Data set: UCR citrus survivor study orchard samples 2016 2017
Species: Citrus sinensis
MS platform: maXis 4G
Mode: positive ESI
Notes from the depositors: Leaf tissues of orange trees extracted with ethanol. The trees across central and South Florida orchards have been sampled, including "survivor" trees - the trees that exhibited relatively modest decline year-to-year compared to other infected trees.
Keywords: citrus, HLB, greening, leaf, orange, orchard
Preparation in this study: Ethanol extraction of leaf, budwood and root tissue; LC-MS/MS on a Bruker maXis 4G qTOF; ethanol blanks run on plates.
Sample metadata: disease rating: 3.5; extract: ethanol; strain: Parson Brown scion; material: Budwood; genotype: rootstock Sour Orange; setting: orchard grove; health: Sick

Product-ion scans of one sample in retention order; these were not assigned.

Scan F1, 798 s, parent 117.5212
strong (>30%): 94.9419 115.9644

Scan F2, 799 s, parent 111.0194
strong (>30%): 97.0094 106.0138 88.0043
medium (5-30%): 109.0189 107.0136 111.0182 98.0079 93.9919 108.9774 109.0001
weak (<5%): 89.0025 95.0253 99.9964 79.9956

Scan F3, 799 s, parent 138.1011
strong (>30%): 138.1001
medium (5-30%): 116.9695 126.0299 135.1191 96.0331
weak (<5%): 110.0962 110.0689

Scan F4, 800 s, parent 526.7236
strong (>30%): 190.9011 208.9124
medium (5-30%): 191.9018 358.8104 324.2983 209.9117 361.2344 90.9766 478.8750 107.9679 331.7726 518.3565 309.8339 461.7586 275.0717 188.9079 231.9333 123.9407

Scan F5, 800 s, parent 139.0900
strong (>30%): 116.9671 121.0645 97.0770 112.0464
medium (5-30%): 115.9637 80.9447

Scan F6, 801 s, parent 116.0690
strong (>30%): 116.0704
medium (5-30%): 102.9446
weak (<5%): 92.9425

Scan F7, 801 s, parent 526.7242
strong (>30%): 190.9014
medium (5-30%): 208.9095 206.8931 356.9608 164.9646 345.2033 457.1268 170.9730 235.9124 192.8965 80.9472 358.8175 191.9021 360.8806 184.8844 193.1402 229.9287 407.3033

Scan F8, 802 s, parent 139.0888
strong (>30%): 116.9698 97.0751 75.9331
medium (5-30%): 115.9652 98.0712 122.0694 80.9483 119.9548 132.9906

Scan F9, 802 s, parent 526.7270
strong (>30%): 190.9005
medium (5-30%): 208.9090 90.9783 191.8803 206.9230 190.8690 158.9634 184.8911 358.8204 209.9081 345.7972 507.3709 192.8997 255.0099 455.1266 140.0393 316.7569 189.0112

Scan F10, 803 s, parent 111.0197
strong (>30%): 97.0092 106.0141
medium (5-30%): 88.0023 98.0079 109.0190 107.0135 111.0191 89.0017
weak (<5%): 83.9954 78.9890 92.9023 100.0118

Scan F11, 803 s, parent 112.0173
strong (>30%): 97.0096 106.0148 88.0042
medium (5-30%): 98.0073 109.0167 100.0137 89.0023 107.0111 112.0157 90.0011
weak (<5%): 110.0122 93.9553 99.1112 75.0597 93.0023 101.0123 96.9178

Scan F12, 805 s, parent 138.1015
strong (>30%): 138.1005
medium (5-30%): 80.9470 122.0833 95.0587 111.0575 111.0871 96.0788 122.0403 126.9648
weak (<5%): 116.9722

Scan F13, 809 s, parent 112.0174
strong (>30%): 97.0082 106.0146 88.0037 98.0054
medium (5-30%): 107.0097 110.0158 89.0000 109.0152 78.9964 108.0120 100.0145 110.0713 84.9904 106.1063
weak (<5%): 91.0017

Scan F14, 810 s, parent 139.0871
strong (>30%): 139.0882 116.9708 80.9472
medium (5-30%): 121.0731 82.9444 114.0345 99.0514 111.0907 123.0683

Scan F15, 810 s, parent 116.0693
strong (>30%): 116.0694
medium (5-30%): 102.9457 76.0392

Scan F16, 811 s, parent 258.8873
strong (>30%): 90.9754
medium (5-30%): 205.0481 212.0423 173.0850 197.0539 257.0999 108.9837 257.1296 117.9580 188.1082 213.0898 217.0499 234.8963 143.9426 201.9999 218.0583 243.0875 256.8755

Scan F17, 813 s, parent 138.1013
strong (>30%): 138.1005
medium (5-30%): 97.0757 119.0454 110.0687 120.0444 116.9699

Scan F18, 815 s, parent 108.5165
strong (>30%): 108.5171 108.0686 108.0444 107.9467

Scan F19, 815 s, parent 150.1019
strong (>30%): 150.0992
medium (5-30%): 110.0822 80.9490 118.9660 82.9400

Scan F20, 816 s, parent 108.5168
strong (>30%): 108.5172 108.0587 108.0796

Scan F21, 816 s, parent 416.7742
strong (>30%): 80.9469
medium (5-30%): 82.9389 350.8074 374.8302 193.1645 104.0060 296.0876 299.1234 109.0610 374.9723 270.0395 374.7436 247.1206 231.9205 244.8467 280.8138 376.1963 136.0683

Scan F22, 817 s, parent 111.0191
strong (>30%): 97.0089 106.0141
medium (5-30%): 109.0189 88.0039 111.0185 107.0152 83.0105 104.0171
weak (<5%): 79.0004 105.9887 87.9476 100.0118 106.9053 109.0733

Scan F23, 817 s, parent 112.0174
strong (>30%): 97.0087 106.0139 98.0067
medium (5-30%): 88.0043 107.0112 109.0186 89.0017 90.0007 110.0166 100.0144 93.0030 79.9965 99.0043 112.0191
weak (<5%): 85.0781 97.0842 107.9489 86.0584

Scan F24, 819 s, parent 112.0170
strong (>30%): 97.0085 106.0146 88.0040 98.0081 109.0180
medium (5-30%): 107.0121 110.0190 101.0104 79.9956 108.0111 100.0139 112.0169 89.0007
weak (<5%): 107.0867

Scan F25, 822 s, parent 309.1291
strong (>30%): 309.1299
medium (5-30%): 270.2755 306.8528 197.0461 211.1083 82.9425 153.0699 258.0107 184.8887 294.2415 307.1453

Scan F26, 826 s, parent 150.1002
strong (>30%): 150.1018
medium (5-30%): 124.0861 110.0651 131.0882 106.0826 121.0848 82.9435
weak (<5%): 90.9772

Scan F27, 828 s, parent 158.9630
strong (>30%): 90.9760

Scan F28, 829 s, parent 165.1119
strong (>30%): 124.0848 83.0602 125.0789 120.0776
medium (5-30%): 84.0409 119.0374 146.0923 77.0125 147.0890 145.9491 123.0879 93.0665 109.0402 107.0588 149.0693

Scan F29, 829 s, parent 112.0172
strong (>30%): 97.0091 88.0036 98.0077 107.0112 106.0142
medium (5-30%): 100.0144 89.0036 109.0169 108.8920

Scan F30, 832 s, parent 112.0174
strong (>30%): 97.0099 106.0151 98.0072 88.0042
medium (5-30%): 109.0193 107.0139 89.0001 110.0167 102.9563 101.0117
weak (<5%): 79.0001 104.0139 112.0173

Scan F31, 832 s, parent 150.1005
strong (>30%): 150.0998
medium (5-30%): 109.0750 123.0616 121.0404 110.0691 136.1043 133.0709 124.0894 110.0447

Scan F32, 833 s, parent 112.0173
strong (>30%): 97.0100 106.0130 88.0035 109.0179
medium (5-30%): 98.0074 107.0148 98.1242 83.9990 79.9928 97.9735 98.9350 99.0123 100.0102 101.0452 108.0115 93.9549 110.0156

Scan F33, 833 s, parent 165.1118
strong (>30%): 165.1089 124.0877
medium (5-30%): 83.0645 149.0885 148.0864 149.0672 116.9482 125.1091 148.8642 139.0700 147.9256 119.9790 125.0803 146.0609 147.9819 126.0944 85.0732 126.9677

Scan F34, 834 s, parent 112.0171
strong (>30%): 97.0088 106.0142 98.0080
medium (5-30%): 109.0198 88.9998 88.0021 107.0120 108.9771 112.0170 92.9991 98.1091 110.0158 110.0014
weak (<5%): 97.1156

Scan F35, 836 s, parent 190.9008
strong (>30%): 190.9031 145.0010 149.0846 122.9691 161.0959 175.0818
medium (5-30%): 148.0863 174.0996 123.0839 147.0783 149.9285

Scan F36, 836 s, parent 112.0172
strong (>30%): 97.0095 106.0146 107.0128 110.0181 88.0040 98.0085
medium (5-30%): 109.0133 102.9922 89.8824 90.0065 100.9438 88.0436 109.1296 88.9978 112.0179 102.9537 84.0458 82.9421

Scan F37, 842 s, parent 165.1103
strong (>30%): 165.1102
medium (5-30%): 83.0609 123.0943 124.0848 125.0788 80.9458 107.9655 148.0899 120.9781
weak (<5%): 147.0930 119.0582

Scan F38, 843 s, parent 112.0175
strong (>30%): 97.0088 106.0143 109.0191 88.0040
medium (5-30%): 100.0131 89.0036 78.9981 97.0349 107.0123 93.9635 98.0116 102.0106 96.0688 110.0133 112.0184

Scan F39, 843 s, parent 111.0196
strong (>30%): 106.0144 97.0088 107.0105
medium (5-30%): 88.0033 89.0015 100.0139 98.0104

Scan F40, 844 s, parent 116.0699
strong (>30%): 116.0688
medium (5-30%): 87.0546 110.9560
weak (<5%): 95.9522 74.9346

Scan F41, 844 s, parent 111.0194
strong (>30%): 97.0099 106.0156 109.0175
medium (5-30%): 88.0048 89.0032 111.0227 98.0092 107.0073 78.9974 106.9861 95.0869
weak (<5%): 100.0091

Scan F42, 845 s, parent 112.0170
strong (>30%): 97.0091 106.0147 98.0079 88.0041 107.0096
medium (5-30%): 109.0170 110.0135 101.0066 100.0099 112.0182 91.0098 84.9952 104.0568 100.1252 105.0154 78.9978
weak (<5%): 100.9471 108.9778

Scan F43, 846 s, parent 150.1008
strong (>30%): 150.1014
medium (5-30%): 80.9462 122.0742 97.0775 111.0675 124.0842 135.0608 107.9638
weak (<5%): 110.0680

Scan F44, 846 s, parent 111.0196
strong (>30%): 97.0096 106.0151 89.0002 88.0023
medium (5-30%): 109.0165 98.0064 111.0183 100.0115 98.9615 99.0130

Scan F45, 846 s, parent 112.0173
strong (>30%): 97.0092 88.0042 109.0191
medium (5-30%): 106.0154 98.0067 99.0006 107.0121 89.0052 112.0163 108.9909

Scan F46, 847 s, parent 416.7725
strong (>30%): 80.9470 82.9440
medium (5-30%): 181.9599 248.8633 131.9879 184.8898 370.8116 107.9621 144.9860 346.8292 256.7749 296.9596 372.9413 191.9094 90.9754 292.9792 158.9650 248.1821

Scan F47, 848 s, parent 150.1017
strong (>30%): 150.1044
medium (5-30%): 80.9328 80.9457 123.0935 82.9454 107.9672 110.0560

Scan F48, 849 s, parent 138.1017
strong (>30%): 138.1002
medium (5-30%): 120.0564 80.9483 116.9693
weak (<5%): 111.0876

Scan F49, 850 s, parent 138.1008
strong (>30%): 138.1009
medium (5-30%): 116.9707 97.0732 98.0701 96.0571 95.0833 118.9688 126.9664

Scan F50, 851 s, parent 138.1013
strong (>30%): 138.1001
medium (5-30%): 111.0636

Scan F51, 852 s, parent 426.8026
strong (>30%): 90.9763 258.8902
medium (5-30%): 211.0442 284.8128 229.0114 222.0400 251.1645 204.0611 311.0239 425.2845 181.0869 158.9405 385.0062 158.9693 369.2122 90.0547 116.0632 256.8293

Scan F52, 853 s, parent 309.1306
strong (>30%): 309.1305
medium (5-30%): 82.9438 221.1639 242.8417 107.9688 189.8704 184.8820 172.9803 226.9526 234.0180 268.2890 232.9819 264.9017 158.9538 307.1219 307.1797 123.1190 307.0302

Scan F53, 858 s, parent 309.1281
strong (>30%): 309.1319
medium (5-30%): 80.9456 240.8988 90.9699 266.9625 140.9065 251.0084 148.0252 117.0735 141.0795 168.0987 243.0602 190.9878 240.9671 130.0624 158.9572 307.1578 182.0308

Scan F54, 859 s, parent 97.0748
strong (>30%): 97.0731
medium (5-30%): 81.0429

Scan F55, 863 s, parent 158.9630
strong (>30%): 90.9751

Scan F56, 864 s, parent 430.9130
strong (>30%): 226.9498 90.9753 158.9612
medium (5-30%): 429.2847 392.9929 200.0250 371.1513 243.8528 362.9882 384.8469 191.8230 294.9465 362.9001 368.8766 236.0354 361.0151 192.8940 283.0136

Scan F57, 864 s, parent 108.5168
strong (>30%): 108.5145 80.9438

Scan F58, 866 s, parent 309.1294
strong (>30%): 309.1301
medium (5-30%): 82.9442 175.9466 268.2879 137.0843 80.9470 172.9813 184.8950 270.8750 228.1250 230.1859

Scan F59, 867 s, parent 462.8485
strong (>30%): 226.9508 158.9639 90.9750
medium (5-30%): 80.9485 418.9554 294.9665 330.9872 181.0458 294.9436 422.9712 227.9662 249.0983 161.0402 258.8255 330.8532 234.0818 251.0718 378.9781

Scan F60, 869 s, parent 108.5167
strong (>30%): 108.0739 108.0525 108.0341

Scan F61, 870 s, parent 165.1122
strong (>30%): 165.1115
medium (5-30%): 124.0839 148.0853 123.1048 147.0933 135.9703 125.0699 83.0634 110.0704 109.0373
weak (<5%): 131.0617 80.9489

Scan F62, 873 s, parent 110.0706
strong (>30%): 110.0696
medium (5-30%): 97.0092

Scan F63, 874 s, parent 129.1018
strong (>30%): 129.1002
medium (5-30%): 88.0066 88.0365 118.9629 117.9587 87.0926

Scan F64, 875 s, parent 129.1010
strong (>30%): 129.1005
medium (5-30%): 88.0743 87.0906
weak (<5%): 112.1008

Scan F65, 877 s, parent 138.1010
strong (>30%): 138.1020
medium (5-30%): 122.0945 116.9706
weak (<5%): 135.0171 97.0759

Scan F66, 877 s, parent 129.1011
strong (>30%): 129.0994
medium (5-30%): 87.0901 89.0785 85.0400 88.0739

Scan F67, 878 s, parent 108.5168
strong (>30%): 98.0133 96.0081
medium (5-30%): 87.0023 97.9870 97.0095 78.9999 93.0569

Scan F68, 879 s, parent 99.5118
strong (>30%): 97.0094
medium (5-30%): 88.0030 98.0058 89.0043 83.9929
weak (<5%): 92.9453 97.0872 76.9313

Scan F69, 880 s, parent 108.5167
strong (>30%): 98.0128
medium (5-30%): 87.0031 96.0088 105.0149 106.0146 88.0040
weak (<5%): 86.0069 100.9250 98.1143 97.0167 92.0059 105.9906 95.0274 104.0396 77.9977 86.0717

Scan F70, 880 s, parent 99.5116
strong (>30%): 97.0090 88.0040
medium (5-30%): 98.0055 96.0090 87.0022 78.9988
weak (<5%): 89.0009 92.9466 89.9496 82.0135 88.9826 90.0050

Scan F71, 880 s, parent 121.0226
strong (>30%): 109.0122 78.9292 96.9405 121.0216 98.9386 118.9651 114.9792 97.0085 97.9522 88.0227 88.9509 112.0176 118.0149
medium (5-30%): 106.0160 99.9452 116.9614 112.9641 113.9673

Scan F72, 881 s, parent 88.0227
strong (>30%): 86.0028 88.0224

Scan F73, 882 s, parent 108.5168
strong (>30%): 87.0036 96.0080
medium (5-30%): 98.0114 99.0096 97.0096 86.0073 95.0102 99.9494 97.9497 105.0122 95.0304 77.9985
weak (<5%): 88.0206 84.9586 104.0352 79.0188 100.0959

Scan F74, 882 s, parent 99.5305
strong (>30%): 97.0095 87.0032 96.0092 88.0233 88.0050
medium (5-30%): 93.0000 98.0089
weak (<5%): 87.1141 88.1137 79.0180 83.9965 97.9662 97.9958 84.9464 87.9219 90.9496
